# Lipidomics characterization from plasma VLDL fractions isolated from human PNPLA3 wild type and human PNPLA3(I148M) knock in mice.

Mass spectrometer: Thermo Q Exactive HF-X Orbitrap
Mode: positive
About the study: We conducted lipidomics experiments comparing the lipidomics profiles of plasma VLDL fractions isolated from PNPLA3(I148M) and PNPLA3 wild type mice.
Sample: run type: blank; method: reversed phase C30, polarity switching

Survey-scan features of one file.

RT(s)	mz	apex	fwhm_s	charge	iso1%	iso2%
1030	562.4994	2.5e5	53	-	-	-
1030	801.4947	2.4e5	70	-	-	-
1030	665.4605	2.2e5	20	-	-	-
1030	281.1723	1.6e5	10	-	-	-
1031	224.8357	2.5e5	80	-	-	-
1031	519.5249	2.2e5	10	-	-	-
1031	551.5417	2.0e5	15	-	-	-
1032	232.1544	2.2e5	25	-	-	-
1032	215.2200	2.0e5	10	-	-	-
1032	585.4771	1.9e5	6	-	-	-
1032	327.1776	1.9e5	7	-	-	-
1032	255.1449	1.7e5	9	-	-	-
1033	210.0985	1.9e5	10	-	-	-
1033	307.2489	1.8e5	4	-	-	-
1033	785.6880	2.3e5	12	-	-	-
1033	309.2277	2.1e5	97	-	-	-
1033	341.1567	1.5e5	5	-	-	-
1034	241.2021	2.1e5	189	-	-	-
1034	681.5937	2.1e5	16	-	-	-
1034	537.5043	1.8e5	5	-	-	-
1034	664.6435	1.7e5	17	-	-	-
1034	760.5793	1.5e5	10	-	-	-
1036	329.1932	3.0e5	121	-	-	-
1036	551.5418	2.1e5	8	-	-	-
1036	202.1380	2.0e5	62	-	-	-
1036	268.1021	2.0e5	60	-	-	-
1036	291.2536	1.6e5	9	-	-	-
1037	269.1606	2.4e5	10	-	-	-
1037	311.1826	2.2e5	23	-	-	-
1037	279.1815	2.0e5	35	-	-	-
1038	241.1294	2.1e5	12	-	-	-
1038	1000.9021	1.8e5	8	-	-	-
1038	518.5130	1.7e5	8	-	-	-
1038	875.7558	1.7e5	22	-	-	-
1039	339.1774	2.1e5	23	-	-	-
1039	407.3351	1.9e5	26	-	-	-
1039	308.2431	1.9e5	8	-	-	-
1039	305.0290	1.7e5	8	-	-	-
1040	453.3252	2.7e5	9	-	-	-
1040	313.1618	2.3e5	64	-	-	-
